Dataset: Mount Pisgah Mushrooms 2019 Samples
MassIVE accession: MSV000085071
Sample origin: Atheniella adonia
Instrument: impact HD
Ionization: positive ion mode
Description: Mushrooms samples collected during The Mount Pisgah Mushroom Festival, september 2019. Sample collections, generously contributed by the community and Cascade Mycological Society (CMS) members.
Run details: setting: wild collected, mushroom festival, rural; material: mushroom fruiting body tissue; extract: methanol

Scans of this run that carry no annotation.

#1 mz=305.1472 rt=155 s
ms2 = [(67.0203, 20.6), (81.0378, 16.0), (85.0333, 41.7), (91.0232, 15.1), (93.0394, 37.7), (95.0191, 28.3), (111.0524, 61.1), (113.0317, 100.0), (121.0381, 32.4), (137.0338, 15.8), (139.0506, 51.3), (145.0771, 27.9), (159.0943, 18.2), (169.0797, 25.5), (187.0911, 42.6), (189.0704, 21.3), (215.0883, 24.6), (233.0991, 19.7)]

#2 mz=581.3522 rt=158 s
ms2 = [(99.0509, 16.1), (139.0872, 4.3), (157.0986, 6.1), (201.1079, 4.5), (219.1205, 8.9), (237.1318, 20.9), (255.1440, 8.6), (293.1232, 27.2), (294.1269, 4.4), (295.1376, 5.6), (311.1346, 10.2), (313.1508, 100.0), (314.1538, 12.5)]

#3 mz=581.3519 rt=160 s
ms2 = [(99.0507, 12.6), (219.1198, 6.6), (237.1321, 11.7), (255.1431, 4.7), (291.1080, 4.8), (293.1234, 20.4), (295.1384, 4.1), (311.1352, 12.4), (313.1505, 100.0), (314.1540, 14.8)]

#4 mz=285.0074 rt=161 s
ms2 = [(92.0192, 64.8), (105.0408, 4.6), (108.0160, 100.0), (109.0198, 5.6), (110.0332, 4.6), (119.0591, 4.3), (121.0380, 4.8), (129.9904, 7.0), (133.0402, 4.9), (138.0302, 8.9), (145.0763, 4.5), (152.0103, 4.9), (155.9883, 97.6), (156.9923, 5.2), (175.0910, 4.0), (195.0143, 4.1)]

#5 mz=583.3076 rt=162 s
ms2 = [(99.0506, 11.2), (237.1319, 7.0), (293.1235, 19.2), (295.1390, 19.0), (309.1200, 6.7), (311.1346, 11.4), (313.1508, 100.0), (314.1545, 15.0)]

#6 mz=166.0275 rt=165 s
ms2 = [(91.0227, 8.6), (93.0409, 4.2), (96.0145, 15.5), (103.0257, 8.4), (110.0315, 10.6), (120.0540, 12.2), (138.0298, 100.0), (139.0327, 6.0)]

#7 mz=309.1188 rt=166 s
ms2 = [(91.0236, 8.6), (105.0413, 12.5), (110.0428, 11.5), (120.0559, 8.8), (121.0360, 12.7), (138.0301, 30.1), (146.0351, 15.4), (151.0515, 9.2), (152.0110, 100.0), (165.0298, 21.7), (170.0233, 24.8), (183.0117, 14.4), (204.0839, 22.4), (219.0384, 9.7), (222.0947, 36.8), (293.1255, 15.7), (307.1409, 15.4), (309.1192, 41.4)]

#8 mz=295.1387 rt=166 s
ms2 = [(91.0228, 7.7), (95.0548, 7.5), (103.0246, 8.2), (105.0392, 6.6), (113.0319, 7.9), (120.9842, 9.1), (138.0300, 10.0), (145.0785, 7.6), (148.9822, 9.6), (150.9973, 7.7), (152.0104, 27.4), (164.0826, 8.7), (170.0228, 8.5), (176.9796, 12.1), (204.0814, 6.6), (293.1230, 10.4), (293.1540, 7.1), (295.1388, 100.0)]

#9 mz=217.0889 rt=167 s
ms2 = [(83.0175, 38.1), (91.0234, 10.7), (101.0306, 25.2), (105.0420, 8.5), (111.0155, 73.5), (113.0319, 19.3), (117.0429, 6.8), (127.0491, 16.0), (128.0344, 4.7), (129.0426, 5.8), (131.0593, 11.3), (145.0771, 6.5), (154.9937, 6.0), (155.0469, 100.0), (157.0786, 5.7), (159.0945, 8.5), (173.0594, 43.5), (217.0889, 9.8)]

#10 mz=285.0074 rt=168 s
ms2 = [(92.0190, 72.3), (93.0217, 4.8), (108.0160, 100.0), (110.0320, 6.7), (129.9910, 11.1), (155.9882, 90.5), (156.9912, 4.9)]

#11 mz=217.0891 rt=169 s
ms2 = [(83.0175, 52.9), (87.0127, 4.0), (91.0237, 5.2), (99.0144, 9.1), (101.0305, 19.0), (105.0410, 5.8), (111.0159, 77.3), (113.0320, 28.5), (117.0417, 4.7), (127.0488, 18.3), (131.0599, 5.1), (137.0334, 6.7), (155.0471, 100.0), (156.0513, 5.8), (173.0592, 45.6), (217.0883, 8.1)]

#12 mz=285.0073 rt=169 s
ms2 = [(92.0190, 75.7), (93.0223, 4.3), (108.0159, 100.0), (109.0193, 5.7), (110.0314, 6.3), (129.9905, 11.2), (155.9882, 90.1), (156.9915, 5.6)]

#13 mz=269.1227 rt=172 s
ms2 = [(91.0234, 37.8), (93.0401, 27.1), (105.0402, 29.4), (109.0368, 28.4), (119.0585, 33.9), (121.0382, 29.1), (131.0590, 42.5), (133.0749, 28.6), (135.0554, 33.9), (138.0299, 100.0), (145.0768, 44.4), (147.0565, 34.8), (149.0346, 30.0), (159.0943, 32.4), (173.0743, 31.0), (187.0916, 38.9), (221.1109, 24.1), (267.1189, 25.8)]

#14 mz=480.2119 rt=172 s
ms2 = [(127.0058, 18.9), (145.0188, 8.2), (187.0913, 8.1), (215.0882, 9.4), (233.1007, 9.7), (251.1117, 13.2), (253.1272, 5.6), (331.1375, 23.7), (333.1510, 7.6), (359.1330, 20.1), (361.1476, 10.4), (377.1446, 21.9), (379.1591, 12.1), (418.2067, 5.8), (436.2204, 100.0), (437.2221, 28.0), (438.2348, 60.4), (439.2390, 9.0)]

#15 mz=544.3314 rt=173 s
ms2 = [(72.0475, 6.9), (86.0651, 8.4), (144.0406, 8.6), (157.1103, 25.8), (162.0533, 51.6), (171.0917, 7.9), (171.1275, 19.7), (185.1081, 100.0), (186.1106, 12.9), (199.1246, 9.8), (239.1595, 11.3), (261.1298, 36.4), (262.1318, 5.5), (284.1835, 49.3), (285.1859, 7.4), (295.1388, 11.3), (355.2616, 5.3), (383.2565, 5.7)]

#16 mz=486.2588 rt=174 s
ms2 = [(125.9984, 4.2), (127.0061, 36.4), (185.0778, 100.0), (186.0847, 41.5), (187.0840, 5.2), (442.2668, 45.0), (443.2700, 11.6)]

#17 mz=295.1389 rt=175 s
ms2 = [(91.0232, 7.4), (93.0383, 5.2), (105.0401, 4.4), (107.0569, 6.3), (119.0212, 4.7), (120.9839, 8.8), (121.0384, 4.5), (123.0171, 4.6), (131.0590, 6.8), (135.0428, 7.8), (138.0307, 5.6), (145.0066, 4.5), (148.9816, 7.3), (160.9844, 10.4), (176.9794, 5.9), (248.1482, 10.1), (293.1595, 100.0), (295.1394, 18.3)]

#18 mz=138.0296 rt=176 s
ms2 = [(66.9833, 16.8), (67.0077, 4.2), (82.0326, 6.6), (84.0125, 28.1), (91.0233, 16.0), (92.0195, 6.4), (94.0006, 2.9), (95.0068, 3.8), (95.0169, 3.9), (96.0145, 57.3), (97.0170, 5.9), (103.0247, 2.6), (108.0143, 7.1), (109.0244, 29.2), (110.0314, 58.5), (111.0327, 4.3), (112.0119, 10.0), (138.0298, 100.0)]

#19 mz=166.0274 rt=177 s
ms2 = [(79.0212, 6.9), (84.0131, 8.0), (84.9291, 7.6), (91.0226, 10.6), (96.0141, 13.0), (103.0261, 8.8), (105.0401, 9.9), (110.0321, 15.0), (120.0545, 8.5), (138.0297, 100.0), (139.0324, 6.2)]

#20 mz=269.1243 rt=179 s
ms2 = [(105.0407, 47.7), (119.0587, 81.7), (121.0385, 53.2), (123.0537, 47.6), (131.0597, 46.2), (135.0556, 94.9), (137.0350, 47.4), (145.0770, 74.0), (147.0562, 79.9), (149.0361, 100.0), (149.0721, 78.3), (159.0947, 57.0), (161.0739, 50.0), (163.0528, 61.0), (173.0751, 51.9), (187.0907, 56.2), (191.0869, 65.2), (193.0665, 62.1)]

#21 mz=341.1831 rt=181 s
ms2 = [(105.0404, 12.5), (117.0419, 14.7), (119.0576, 14.4), (131.0609, 15.1), (137.0344, 12.6), (145.0770, 12.1), (152.0109, 37.9), (157.0788, 12.7), (159.0587, 12.5), (159.0929, 19.3), (170.0242, 11.9), (191.0504, 14.4), (204.0839, 13.9), (222.0954, 18.7), (265.0566, 11.4), (339.1311, 37.7), (339.1693, 52.3), (341.1839, 100.0)]

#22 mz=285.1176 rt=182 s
ms2 = [(91.0239, 42.5), (105.0402, 63.5), (107.0560, 36.8), (119.0580, 72.7), (121.0741, 36.0), (127.0489, 78.4), (131.0598, 35.7), (133.0748, 49.8), (145.0770, 60.0), (147.0923, 61.4), (157.0783, 67.6), (159.0941, 100.0), (161.0735, 43.5), (161.1098, 48.5), (189.1071, 56.3), (203.1242, 35.2), (207.1205, 37.3), (285.1164, 41.3)]

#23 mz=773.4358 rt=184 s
ms2 = [(99.0515, 6.0), (155.0469, 6.7), (269.1758, 7.0), (285.1724, 57.8), (286.1758, 17.0), (287.1872, 18.0), (313.1502, 11.7), (315.2206, 24.7), (316.2244, 5.8), (395.2875, 16.8), (413.2989, 81.2), (414.3026, 22.5), (431.3097, 100.0), (432.3133, 30.5), (447.2311, 7.0), (449.3210, 21.1), (450.3242, 7.4), (575.3578, 10.4)]

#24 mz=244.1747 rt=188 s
ms2 = [(86.0657, 6.1), (93.0392, 4.4), (95.0550, 9.8), (114.1004, 4.8), (124.0857, 6.3), (142.0977, 32.6), (156.1150, 22.1), (180.1530, 5.8), (198.1659, 100.0), (199.1693, 12.3)]

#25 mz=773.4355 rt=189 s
ms2 = [(109.0734, 5.2), (285.1709, 31.9), (286.1771, 9.5), (287.1862, 6.1), (289.1652, 9.5), (315.2205, 12.1), (395.2861, 44.4), (396.2911, 14.5), (411.2858, 7.4), (413.2985, 100.0), (414.3009, 29.2), (429.2960, 5.6), (431.3097, 81.7), (432.3138, 21.8), (433.3173, 4.8), (447.3053, 9.7), (449.3198, 32.0), (450.3243, 9.1)]

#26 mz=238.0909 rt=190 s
ms2 = [(108.0159, 5.1), (126.0285, 100.0), (127.0311, 4.9), (138.0306, 10.9), (152.0107, 21.6), (154.0263, 6.2), (170.0229, 5.1), (192.0820, 7.9), (222.1303, 4.0)]

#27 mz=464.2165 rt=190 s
ms2 = [(110.0435, 8.9), (127.0068, 9.3), (136.0362, 6.9), (156.0535, 12.3), (185.0740, 5.8), (285.1708, 4.3), (290.2018, 4.8), (313.2061, 5.5), (343.1368, 28.5), (344.1411, 6.4), (361.1493, 100.0), (362.1521, 24.9), (363.1589, 10.8), (420.2248, 40.7), (420.2795, 5.4), (421.2287, 11.8), (422.2378, 9.8), (462.2676, 4.7)]

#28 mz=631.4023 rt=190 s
ms2 = [(86.0654, 36.5), (173.1066, 87.2), (185.1438, 75.1), (201.1044, 73.9), (213.1421, 100.0), (219.1168, 87.5), (260.0757, 41.6), (282.1683, 98.9), (283.1705, 17.7), (288.1428, 38.0), (300.1791, 79.8), (337.1529, 38.3), (345.1775, 17.4), (369.2075, 16.5), (395.2592, 22.4), (401.2308, 24.3), (419.2431, 29.7), (631.4010, 27.3)]

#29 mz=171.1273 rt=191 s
ms2 = [(72.0109, 100.0), (83.0537, 18.7), (89.0398, 23.9), (171.1273, 25.7)]

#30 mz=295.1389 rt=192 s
ms2 = [(91.0237, 10.7), (93.0401, 9.4), (101.0293, 8.4), (105.0417, 13.9), (107.0563, 7.9), (117.0424, 7.8), (119.0586, 11.4), (131.0595, 20.7), (133.0750, 11.4), (135.0559, 7.3), (145.0770, 10.7), (147.0562, 9.3), (161.0716, 10.5), (181.0672, 11.1), (197.1130, 7.5), (236.1476, 12.8), (293.1594, 100.0), (295.1389, 50.8)]

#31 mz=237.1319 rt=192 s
ms2 = [(79.0212, 8.5), (91.0240, 19.1), (93.0389, 10.3), (95.0191, 8.0), (105.0406, 11.2), (107.0205, 64.0), (107.0572, 8.0), (117.0424, 14.9), (119.0594, 8.0), (121.0377, 9.1), (126.0284, 9.2), (131.0593, 13.0), (133.0739, 8.1), (135.0559, 10.2), (142.0254, 100.0), (159.0940, 11.3), (177.1062, 99.4), (178.1089, 12.6)]

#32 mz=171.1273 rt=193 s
ms2 = [(72.0107, 100.0), (83.0535, 22.6), (89.0398, 14.6), (171.1275, 12.2)]

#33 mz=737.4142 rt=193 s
ms2 = [(271.1547, 13.0), (285.1719, 51.6), (286.1759, 11.9), (377.2758, 8.9), (395.2871, 100.0), (396.2905, 35.3), (413.2988, 72.9), (414.3030, 23.0), (415.3120, 8.8), (503.3118, 10.7), (521.3227, 25.8), (522.3269, 9.0), (539.3336, 37.4), (540.3383, 15.1), (557.3457, 43.8), (558.3513, 16.9), (575.3555, 49.0), (576.3603, 19.8)]

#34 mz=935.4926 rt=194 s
ms2 = [(395.2872, 17.9), (396.2912, 5.6), (413.2981, 19.6), (414.3018, 4.7), (429.2943, 6.5), (431.3095, 100.0), (432.3138, 28.4), (433.3169, 4.0), (449.3201, 27.2), (450.3244, 8.1), (593.3686, 7.7)]

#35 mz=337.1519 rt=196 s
ms2 = [(95.0569, 15.9), (105.0410, 13.9), (107.0574, 12.8), (109.0727, 11.0), (121.0746, 12.0), (124.0133, 11.0), (131.0591, 13.3), (133.0766, 13.6), (145.0764, 16.1), (147.0569, 10.7), (149.0734, 14.0), (159.0930, 11.0), (183.0955, 13.6), (187.0923, 10.9), (319.1405, 17.0), (335.1360, 16.8), (335.1804, 11.8), (337.1522, 100.0)]

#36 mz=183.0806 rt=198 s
ms2 = [(67.0196, 20.6), (72.0477, 9.2), (77.0069, 10.4), (79.0223, 19.4), (81.0388, 13.1), (91.0241, 100.0), (93.0396, 40.0), (95.0183, 21.0), (95.0552, 96.5), (105.0413, 23.0), (109.0352, 11.8), (109.0737, 16.6), (119.0592, 37.7), (123.0541, 12.2), (128.0369, 9.5), (137.0706, 12.7), (142.0533, 9.4), (165.0674, 10.4)]

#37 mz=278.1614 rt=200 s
ms2 = [(91.0238, 5.2), (103.0246, 8.3), (105.0409, 7.0), (117.0422, 5.0), (118.0384, 8.2), (119.0462, 33.0), (120.0536, 43.3), (130.0395, 17.0), (144.0569, 7.3), (145.0724, 4.3), (204.1551, 4.7), (214.1410, 29.2), (215.1441, 4.3), (232.1530, 100.0), (233.1570, 12.6)]

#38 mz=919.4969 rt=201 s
ms2 = [(397.3034, 20.5), (398.3067, 6.1), (415.3147, 100.0), (416.3181, 31.3), (417.3217, 5.1), (433.3259, 46.9), (434.3294, 14.2), (577.3730, 29.3), (578.3763, 11.0), (595.3839, 9.2), (739.4301, 4.8), (757.4416, 8.4)]

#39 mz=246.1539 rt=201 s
ms2 = [(67.0204, 5.7), (79.0220, 4.5), (81.0374, 4.7), (83.0172, 100.0), (83.0533, 6.9), (84.0202, 4.5), (91.0232, 4.8), (93.0026, 4.7), (95.0185, 6.6), (105.0408, 8.8), (111.0159, 53.2), (119.0586, 4.0), (133.0756, 8.7), (147.0926, 4.8), (151.0876, 10.1)]

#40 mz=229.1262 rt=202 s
ms2 = [(81.0384, 20.3), (83.0178, 65.2), (83.0544, 13.1), (91.0237, 21.9), (94.0226, 13.5), (105.0401, 22.6), (107.0212, 12.0), (107.0560, 13.1), (109.0007, 12.3), (109.0374, 12.0), (111.0162, 23.7), (111.0536, 10.7), (119.0602, 10.7), (127.0055, 100.0), (133.0399, 11.4), (133.0747, 10.6), (147.0567, 16.2), (151.0885, 26.7)]

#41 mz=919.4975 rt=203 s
ms2 = [(397.3034, 28.6), (398.3069, 8.1), (415.3147, 100.0), (416.3180, 29.6), (417.3216, 4.8), (433.3259, 36.7), (434.3296, 10.8), (577.3724, 13.4), (578.3761, 5.2)]

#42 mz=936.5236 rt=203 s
ms2 = [(397.3036, 27.7), (398.3076, 7.3), (415.3149, 100.0), (416.3181, 29.3), (417.3214, 5.2), (433.3254, 30.6), (434.3297, 8.2), (577.3724, 22.4), (578.3763, 7.5), (595.3835, 6.2), (757.4401, 4.8)]

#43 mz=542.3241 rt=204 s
ms2 = [(127.0062, 42.5), (145.0188, 4.8), (185.0779, 100.0), (186.0851, 61.9), (187.0862, 7.8), (230.0788, 4.7), (498.3329, 79.9), (499.3363, 25.6), (500.3342, 7.0)]

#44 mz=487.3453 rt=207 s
ms2 = [(70.0304, 3.2), (112.0588, 6.0), (115.0594, 5.7), (116.0431, 10.7), (158.0694, 35.6), (175.0976, 25.0), (309.2051, 3.6), (310.1899, 6.6), (329.2061, 3.3), (352.2147, 12.0), (369.2411, 26.6), (370.2454, 7.1), (434.2973, 2.9), (469.3348, 15.9), (470.3353, 4.5), (485.2847, 4.2), (485.3308, 3.1), (487.3452, 100.0)]

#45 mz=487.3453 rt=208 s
ms2 = [(109.0727, 5.3), (112.0586, 6.7), (115.0595, 5.8), (116.0433, 10.4), (158.0697, 37.0), (159.0553, 4.6), (159.0711, 3.6), (175.0974, 23.6), (269.1724, 4.9), (270.1561, 14.6), (312.1798, 18.3), (313.1820, 3.3), (329.2078, 26.7), (330.2118, 3.8), (469.3331, 17.2), (470.3343, 5.3), (485.2815, 10.0), (487.3453, 100.0)]

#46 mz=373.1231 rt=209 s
ms2 = [(133.0396, 20.6), (134.0466, 9.7), (147.0578, 14.0), (161.0375, 28.3), (163.0884, 11.8), (165.0148, 29.1), (175.0543, 89.4), (176.0619, 27.0), (176.0975, 15.0), (183.0281, 13.0), (193.0484, 16.3), (207.0646, 10.2), (217.1034, 33.1), (218.1118, 100.0), (219.1157, 16.8), (221.0824, 10.3), (235.1159, 11.8), (249.0788, 19.8)]

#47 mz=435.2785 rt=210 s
ms2 = [(123.0288, 100.0), (124.0130, 15.6), (124.0312, 6.0), (135.0919, 8.8), (146.0568, 6.5), (435.2798, 41.7)]

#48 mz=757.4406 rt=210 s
ms2 = [(286.1795, 4.3), (379.2918, 6.4), (397.3030, 44.8), (398.3067, 13.1), (415.3142, 100.0), (416.3177, 31.1), (417.3207, 4.9), (433.3256, 71.1), (434.3294, 22.0), (577.3724, 8.2)]

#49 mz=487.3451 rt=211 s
ms2 = [(70.0315, 2.6), (112.0590, 6.6), (115.0590, 5.8), (116.0432, 9.7), (158.0695, 34.3), (159.0723, 2.5), (175.0977, 21.4), (309.2058, 3.5), (310.1905, 7.8), (334.2018, 2.3), (352.2137, 11.7), (353.2169, 2.4), (369.2411, 26.6), (370.2444, 6.0), (451.3234, 2.5), (469.3340, 10.7), (470.3365, 2.8), (487.3451, 100.0)]

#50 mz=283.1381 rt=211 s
ms2 = [(93.0396, 20.7), (104.0781, 27.7), (105.0408, 31.2), (107.0568, 26.7), (119.0579, 30.6), (121.0733, 23.0), (123.0529, 21.8), (133.0738, 28.5), (136.0374, 41.2), (145.0784, 41.4), (147.0938, 22.4), (159.0955, 30.7), (161.0736, 27.2), (161.1096, 20.3), (171.0937, 20.8), (209.0644, 19.4), (225.1282, 29.3), (283.1396, 100.0)]

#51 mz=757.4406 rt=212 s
ms2 = [(286.1791, 4.4), (379.2911, 8.0), (397.3032, 49.9), (398.3067, 13.9), (415.3144, 100.0), (416.3181, 31.8), (417.3217, 4.2), (433.3255, 69.8), (434.3288, 21.4), (577.3735, 7.4)]

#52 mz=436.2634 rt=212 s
ms2 = [(124.0127, 100.0), (125.0162, 7.8), (135.0914, 13.0), (201.1445, 9.3), (219.1566, 17.2), (277.1637, 4.6), (436.2635, 47.8)]

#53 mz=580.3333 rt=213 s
ms2 = [(136.0366, 100.0), (137.0380, 8.6), (149.1079, 4.2), (184.0532, 4.2), (195.1170, 4.6), (268.0901, 20.2), (273.1316, 4.7), (415.3151, 7.0), (448.2872, 22.7), (449.2905, 6.3), (577.3395, 4.2), (580.3337, 4.3)]

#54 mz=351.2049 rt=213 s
ms2 = [(107.0562, 25.4), (131.0599, 22.9), (133.0765, 27.7), (145.0762, 30.9), (147.0923, 27.9), (157.0776, 25.5), (159.0929, 33.9), (161.0736, 44.4), (171.0947, 34.0), (173.1091, 29.2), (209.1136, 24.0), (227.1271, 25.7), (269.1767, 38.1), (287.1857, 30.8), (315.1823, 28.3), (333.1918, 33.8), (349.1900, 33.5), (351.2043, 100.0)]

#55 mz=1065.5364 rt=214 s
ms2 = [(147.0199, 21.2), (309.0851, 23.4), (397.3031, 20.8), (398.3062, 6.3), (415.3142, 100.0), (416.3179, 29.9), (417.3210, 4.5), (433.3254, 20.8), (434.3293, 6.2), (577.3726, 18.0), (578.3760, 6.2)]

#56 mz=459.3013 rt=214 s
ms2 = [(84.0128, 32.1), (86.0649, 7.0), (101.0414, 12.1), (102.0260, 10.4), (107.0578, 6.1), (109.0728, 6.4), (121.0739, 7.0), (130.0242, 100.0), (147.0528, 32.9), (148.0367, 25.0), (161.1090, 7.1), (177.1060, 8.1), (195.1188, 7.4), (252.1433, 6.1), (269.1719, 6.5), (277.2017, 13.3), (341.1982, 8.3), (457.1991, 11.7)]

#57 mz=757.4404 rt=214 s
ms2 = [(379.2910, 19.9), (380.2937, 4.6), (397.3030, 97.9), (398.3064, 30.2), (399.3114, 4.7), (413.2999, 5.7), (415.3138, 100.0), (416.3178, 26.5), (417.3215, 5.3), (431.3099, 4.6), (433.3246, 47.9), (434.3289, 15.2), (450.2912, 4.1), (577.3729, 13.1), (578.3755, 4.2)]

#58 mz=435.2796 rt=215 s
ms2 = [(109.0729, 15.1), (123.0285, 36.5), (124.0127, 100.0), (125.0159, 5.7), (155.0834, 18.7), (173.0956, 6.0)]

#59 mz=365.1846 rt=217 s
ms2 = [(95.0557, 9.3), (105.0405, 11.2), (107.0567, 13.2), (119.0581, 9.4), (131.0600, 11.0), (145.0779, 12.3), (157.0790, 14.9), (159.0952, 12.1), (171.0940, 14.4), (173.0744, 17.8), (185.0763, 15.1), (185.1114, 9.4), (187.0913, 10.8), (199.0930, 12.1), (201.1091, 10.2), (285.1714, 9.9), (363.1706, 14.4), (365.1844, 100.0)]

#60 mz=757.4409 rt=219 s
ms2 = [(397.3031, 28.9), (398.3065, 9.3), (415.3144, 100.0), (416.3177, 30.9), (417.3210, 5.0), (433.3257, 35.3), (434.3285, 10.4), (577.3727, 5.7)]
